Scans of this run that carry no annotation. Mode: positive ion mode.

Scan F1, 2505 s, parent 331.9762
<mz_array>55.055 57.071 59.991 89.043 116.053 117.057 128.144 130.069 172.116 173.119 204.088 205.091 236.060 237.063 268.032</mz_array>
<intensity_array>1.9 14.3 8.1 3.7 51.1 1.4 2.4 1.1 100.0 4.8 34.9 1.9 31.7 1.5 16.3</intensity_array>

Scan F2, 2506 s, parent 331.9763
<mz_array>55.055 57.071 59.991 89.043 116.053 128.144 130.069 172.116 173.119 204.088 205.092 236.060 237.062 268.032 269.034 331.975</mz_array>
<intensity_array>1.3 14.3 7.8 3.3 49.4 1.7 1.2 100.0 5.5 34.7 1.7 34.0 1.7 19.1 1.4 1.2</intensity_array>

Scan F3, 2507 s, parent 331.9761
<mz_array>55.055 57.071 59.991 89.043 116.053 128.144 130.069 172.116 173.119 204.088 205.091 236.060 237.062 268.032 269.034 331.975</mz_array>
<intensity_array>2.1 16.3 8.8 3.8 48.5 2.2 1.0 100.0 5.7 33.4 2.6 33.3 2.4 15.0 1.4 1.1</intensity_array>

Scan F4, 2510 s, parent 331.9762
<mz_array>55.055 57.071 59.991 89.043 116.053 117.057 128.144 130.069 166.986 172.116 173.119 204.088 205.090 236.060 237.063 268.032 269.034 331.975</mz_array>
<intensity_array>2.0 14.4 8.1 3.9 50.0 1.1 2.3 1.2 1.4 100.0 5.2 33.1 1.8 34.1 2.1 18.1 1.3 1.1</intensity_array>

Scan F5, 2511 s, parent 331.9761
<mz_array>55.055 57.071 59.991 89.043 116.053 128.144 130.069 172.116 173.119 204.088 205.091 236.060 237.062 268.032</mz_array>
<intensity_array>1.6 13.2 8.5 4.6 50.5 2.5 1.3 100.0 5.2 35.6 1.3 32.6 1.6 16.6</intensity_array>

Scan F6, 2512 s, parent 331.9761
<mz_array>55.055 57.071 59.991 89.043 116.053 117.057 128.144 130.069 172.116 173.119 204.088 205.091 236.060 237.063 268.032 269.035</mz_array>
<intensity_array>1.6 15.1 8.0 4.0 47.7 1.6 1.9 1.3 100.0 5.0 33.9 1.8 34.4 2.1 17.3 1.0</intensity_array>

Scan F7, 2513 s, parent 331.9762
<mz_array>55.055 57.071 59.991 89.043 116.053 128.144 172.116 173.119 204.088 205.091 236.060 237.063 268.032</mz_array>
<intensity_array>2.0 15.2 7.5 4.0 44.6 2.0 100.0 4.8 35.5 2.0 33.5 1.6 15.6</intensity_array>

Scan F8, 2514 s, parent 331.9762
<mz_array>55.055 57.071 59.991 89.043 116.053 128.144 172.116 173.119 204.088 205.090 236.060 237.063 268.032 331.976</mz_array>
<intensity_array>2.1 14.4 6.3 2.8 42.9 1.7 100.0 5.6 32.7 1.6 36.0 1.7 19.5 1.5</intensity_array>

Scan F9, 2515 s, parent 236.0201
<mz_array>57.071 57.073 59.991 116.053 129.106 166.087 172.116 176.053 208.026 236.020</mz_array>
<intensity_array>10.4 1.6 4.4 20.9 1.0 1.9 14.0 6.1 1.8 100.0</intensity_array>

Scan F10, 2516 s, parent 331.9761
<mz_array>55.055 57.071 59.991 89.043 116.053 128.144 172.116 173.119 204.088 205.091 236.060 237.062 268.032</mz_array>
<intensity_array>2.4 13.3 9.4 3.6 48.1 1.8 100.0 5.6 38.1 1.9 30.4 2.5 18.3</intensity_array>

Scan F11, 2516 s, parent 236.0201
<mz_array>57.071 59.991 116.053 166.087 167.994 172.116 173.118 176.053 208.025 236.020</mz_array>
<intensity_array>9.3 2.5 25.4 1.3 1.1 21.2 1.1 4.6 1.8 100.0</intensity_array>

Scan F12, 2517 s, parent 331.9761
<mz_array>57.071 59.991 69.925 89.042 116.053 172.116 173.119 204.088 236.060 268.032 331.975</mz_array>
<intensity_array>9.1 4.0 2.0 2.3 35.5 100.0 4.5 37.1 48.9 28.1 2.4</intensity_array>

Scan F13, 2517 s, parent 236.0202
<mz_array>57.071 59.991 67.962 110.843 116.053 166.087 172.116 174.038 176.053 208.024 236.020</mz_array>
<intensity_array>15.4 8.2 1.2 1.2 28.0 4.7 27.0 1.4 5.2 1.4 100.0</intensity_array>

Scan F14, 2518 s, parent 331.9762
<mz_array>55.055 57.071 59.991 89.043 116.053 128.144 172.116 173.119 204.088 236.060 237.063 268.032 269.034</mz_array>
<intensity_array>1.1 14.1 8.4 3.7 50.4 2.3 100.0 5.5 36.5 37.7 2.3 16.8 1.0</intensity_array>

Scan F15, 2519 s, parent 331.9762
<mz_array>55.055 57.071 59.991 89.043 116.053 128.144 130.069 172.116 173.119 204.088 236.060 237.063 268.032</mz_array>
<intensity_array>3.1 16.7 7.9 3.9 46.4 1.1 2.3 100.0 4.8 33.8 34.2 1.2 16.3</intensity_array>

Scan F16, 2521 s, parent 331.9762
<mz_array>55.055 57.071 59.991 89.043 116.053 128.144 130.069 172.116 173.119 204.088 205.091 236.060 237.063 268.032 269.035</mz_array>
<intensity_array>2.0 14.8 7.7 4.2 49.0 1.7 1.1 100.0 5.5 33.8 1.8 32.5 2.3 18.1 1.0</intensity_array>

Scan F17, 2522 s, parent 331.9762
<mz_array>55.055 57.071 59.991 89.043 98.985 116.053 117.057 128.144 130.069 166.986 172.116 173.119 204.088 205.091 236.060 237.062 268.032 269.033</mz_array>
<intensity_array>2.3 15.8 6.8 3.9 1.1 50.5 1.2 2.0 1.4 1.1 100.0 4.8 35.8 2.0 34.1 2.5 17.4 1.3</intensity_array>

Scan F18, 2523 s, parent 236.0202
<mz_array>57.071 59.991 98.979 116.053 166.086 172.116 176.053 208.026 236.020</mz_array>
<intensity_array>6.4 4.2 1.2 13.1 1.5 10.2 5.0 2.1 100.0</intensity_array>

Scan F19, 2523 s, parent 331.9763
<mz_array>55.055 57.071 59.991 89.043 116.053 128.143 172.116 173.119 204.088 205.091 236.060 237.062 268.032</mz_array>
<intensity_array>1.2 14.7 10.5 4.5 48.7 1.3 100.0 4.6 34.1 1.0 34.5 1.1 18.7</intensity_array>

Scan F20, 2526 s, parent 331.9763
<mz_array>55.055 57.071 59.991 89.043 116.053 128.144 166.985 172.116 173.119 204.088 205.092 236.060 268.032</mz_array>
<intensity_array>2.4 13.5 7.8 4.1 51.6 2.4 1.1 100.0 4.9 29.9 1.2 32.9 16.9</intensity_array>

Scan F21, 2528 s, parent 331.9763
<mz_array>55.055 57.071 59.991 89.043 116.053 128.144 172.116 173.119 204.088 236.060 237.063 268.032</mz_array>
<intensity_array>2.5 15.5 8.6 3.3 47.2 2.0 100.0 4.7 31.8 32.8 1.0 16.8</intensity_array>

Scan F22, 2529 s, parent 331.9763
<mz_array>57.071 59.991 89.042 98.985 116.053 117.056 128.144 172.116 173.119 204.088 236.060 268.032</mz_array>
<intensity_array>15.0 8.0 3.4 1.3 49.2 1.0 1.1 100.0 5.8 31.8 35.9 19.7</intensity_array>

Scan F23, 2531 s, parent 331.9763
<mz_array>55.055 57.071 59.991 89.042 116.053 128.144 166.986 172.116 173.119 204.088 236.060 237.062 268.032</mz_array>
<intensity_array>1.3 13.5 8.4 4.0 47.6 3.8 2.8 100.0 3.9 30.2 33.2 2.7 16.0</intensity_array>

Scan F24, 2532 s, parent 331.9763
<mz_array>55.055 57.071 59.991 89.042 98.985 116.053 128.144 128.840 166.985 172.116 173.118 204.088 236.060 268.032 331.976</mz_array>
<intensity_array>1.4 15.6 7.7 6.6 4.2 56.3 1.0 1.2 1.4 100.0 6.5 31.2 32.3 16.2 1.1</intensity_array>

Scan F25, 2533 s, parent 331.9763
<mz_array>55.055 57.071 59.991 89.042 98.985 116.053 117.056 128.144 172.116 173.119 204.088 236.060 237.061 268.032 269.032</mz_array>
<intensity_array>1.1 18.9 6.8 4.0 1.5 50.4 1.2 1.4 100.0 4.4 35.4 36.0 1.1 19.0 1.2</intensity_array>

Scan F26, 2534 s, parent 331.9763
<mz_array>55.055 57.071 59.991 89.043 116.053 128.144 166.987 172.116 173.118 204.088 205.091 236.060 268.032</mz_array>
<intensity_array>1.8 15.8 7.4 3.2 49.4 1.4 1.8 100.0 5.2 36.9 1.8 34.7 18.4</intensity_array>

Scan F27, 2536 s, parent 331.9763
<mz_array>57.071 59.991 98.985 116.053 166.986 172.116 173.119 204.088 236.060 268.032 278.718 297.854</mz_array>
<intensity_array>17.4 9.5 2.0 50.8 2.4 100.0 3.2 38.2 30.3 18.1 1.5 1.4</intensity_array>

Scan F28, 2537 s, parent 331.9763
<mz_array>55.055 57.071 59.991 62.008 68.964 89.043 98.082 104.052 116.053 117.057 166.986 172.116 173.119 204.088 215.078 236.060 268.032</mz_array>
<intensity_array>2.8 17.1 9.5 1.5 1.3 3.0 1.4 1.2 43.7 1.6 2.8 100.0 2.7 30.6 1.4 30.4 17.4</intensity_array>

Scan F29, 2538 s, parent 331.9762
<mz_array>55.055 57.025 57.071 59.991 89.043 116.053 166.985 172.116 173.118 204.088 236.039 236.060 240.281 268.032</mz_array>
<intensity_array>1.9 1.2 14.6 5.7 2.4 48.8 2.3 100.0 4.6 33.8 2.3 34.5 1.2 16.2</intensity_array>

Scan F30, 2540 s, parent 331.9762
<mz_array>55.055 57.071 59.991 89.043 98.985 116.053 172.116 173.119 204.088 230.191 236.060 237.062 268.032</mz_array>
<intensity_array>1.6 14.4 10.9 6.2 5.5 48.4 100.0 7.1 34.4 1.3 33.4 1.6 18.1</intensity_array>

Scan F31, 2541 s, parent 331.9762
<mz_array>53.027 57.071 59.991 81.065 98.985 116.053 166.986 172.116 173.119 204.088 235.166 236.060 237.064 268.032 271.180 310.008</mz_array>
<intensity_array>1.4 16.6 7.1 1.4 1.8 48.6 2.6 100.0 3.3 32.6 1.7 31.2 1.8 15.2 1.5 1.3</intensity_array>

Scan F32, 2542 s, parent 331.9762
<mz_array>51.924 57.071 89.043 98.985 116.053 172.116 204.088 236.060 268.032 285.027</mz_array>
<intensity_array>2.2 14.0 3.3 4.0 57.9 100.0 28.7 29.1 17.1 2.0</intensity_array>

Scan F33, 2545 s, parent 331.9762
<mz_array>55.055 57.071 59.991 98.985 116.053 172.116 173.119 204.088 224.047 236.060 237.064 263.749 268.032 294.043</mz_array>
<intensity_array>3.3 21.0 5.5 6.1 66.0 100.0 6.4 38.2 2.7 35.7 2.6 2.3 19.0 2.4</intensity_array>

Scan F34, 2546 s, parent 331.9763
<mz_array>52.896 57.071 61.965 62.900 98.984 116.053 166.985 172.116 204.088 236.060 268.031 298.206</mz_array>
<intensity_array>3.8 8.7 3.8 4.2 5.6 43.7 5.3 100.0 32.3 32.3 8.9 3.8</intensity_array>

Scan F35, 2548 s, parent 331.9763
<mz_array>57.071 59.991 66.956 89.043 90.870 98.985 116.053 134.080 172.116 204.088 236.060 258.759 268.032 319.904</mz_array>
<intensity_array>15.8 5.2 3.0 3.9 2.8 3.6 50.4 3.1 100.0 32.1 30.8 2.9 16.2 2.7</intensity_array>

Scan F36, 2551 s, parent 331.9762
<mz_array>57.071 82.976 116.054 142.836 163.904 166.985 172.116 204.087 236.060 268.031</mz_array>
<intensity_array>10.0 4.5 49.4 5.2 4.2 5.9 100.0 29.0 31.6 10.7</intensity_array>

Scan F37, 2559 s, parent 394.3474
<mz_array>207.027 221.274 286.765 322.252 376.262 377.264 394.347</mz_array>
<intensity_array>1.7 2.0 1.9 2.3 13.5 13.7 100.0</intensity_array>

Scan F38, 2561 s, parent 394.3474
<mz_array>68.023 86.911 126.990 127.154 247.953 376.259 377.263 394.348</mz_array>
<intensity_array>1.8 1.6 1.9 1.4 1.4 8.2 10.5 100.0</intensity_array>

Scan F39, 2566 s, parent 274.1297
<mz_array>57.071 59.991 116.053 172.116 202.219 204.088 248.866 274.131</mz_array>
<intensity_array>13.3 12.8 59.0 96.5 5.7 35.1 5.5 100.0</intensity_array>

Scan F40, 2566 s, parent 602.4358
<mz_array>57.071 66.998 72.045 84.082 86.097 146.097 170.096 171.104 172.114 174.092 202.085 234.058 319.148 336.174 337.178 556.895</mz_array>
<intensity_array>2.5 2.2 2.7 2.4 50.1 3.3 14.6 11.2 4.1 32.5 3.8 12.1 15.1 100.0 4.6 2.7</intensity_array>

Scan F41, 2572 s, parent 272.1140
<mz_array>56.931 159.989 216.051 256.120 272.114</mz_array>
<intensity_array>4.6 5.8 20.1 30.6 100.0</intensity_array>

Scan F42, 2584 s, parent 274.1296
<mz_array>57.071 116.053 172.116 204.087 274.131</mz_array>
<intensity_array>10.3 48.6 77.5 42.6 100.0</intensity_array>

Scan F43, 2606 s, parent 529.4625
<mz_array>57.071 130.159 147.044 165.055 176.817 203.107 209.936 221.117 259.169</mz_array>
<intensity_array>25.1 6.2 32.3 100.0 5.0 34.2 5.0 32.1 31.1</intensity_array>

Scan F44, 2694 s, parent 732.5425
<mz_array>57.071 58.923 59.991 116.053 172.116 204.089 321.665 450.430 462.249 557.521 659.770 732.543</mz_array>
<intensity_array>32.4 5.8 8.1 100.0 83.7 36.6 6.1 5.7 41.6 5.8 5.8 9.0</intensity_array>

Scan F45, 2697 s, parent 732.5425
<mz_array>57.071 59.991 89.043 116.053 172.116 204.088 251.097 462.252 473.113 649.993 732.541</mz_array>
<intensity_array>30.2 21.3 6.5 88.6 100.0 37.5 4.5 38.2 4.9 4.2 22.5</intensity_array>

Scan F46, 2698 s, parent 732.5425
<mz_array>57.071 59.991 116.053 172.116 173.171 173.950 204.088 437.458 462.251 463.244 699.758 732.544</mz_array>
<intensity_array>27.9 19.7 94.8 100.0 4.4 4.7 36.8 5.6 36.9 5.7 6.3 9.3</intensity_array>

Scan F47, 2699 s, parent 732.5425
<mz_array>57.071 59.991 89.042 107.903 116.053 171.917 172.116 204.088 233.845 348.425 462.250 463.252 508.711 615.732 623.724 732.532</mz_array>
<intensity_array>28.9 29.3 6.5 5.7 100.0 6.7 92.2 40.8 5.3 6.6 48.0 6.0 5.3 6.3 6.3 11.2</intensity_array>

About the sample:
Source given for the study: environmental samples
Study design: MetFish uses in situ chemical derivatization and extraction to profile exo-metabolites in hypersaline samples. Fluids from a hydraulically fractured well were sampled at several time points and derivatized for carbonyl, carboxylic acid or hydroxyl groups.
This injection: method: hydroxyl derivatization
Project: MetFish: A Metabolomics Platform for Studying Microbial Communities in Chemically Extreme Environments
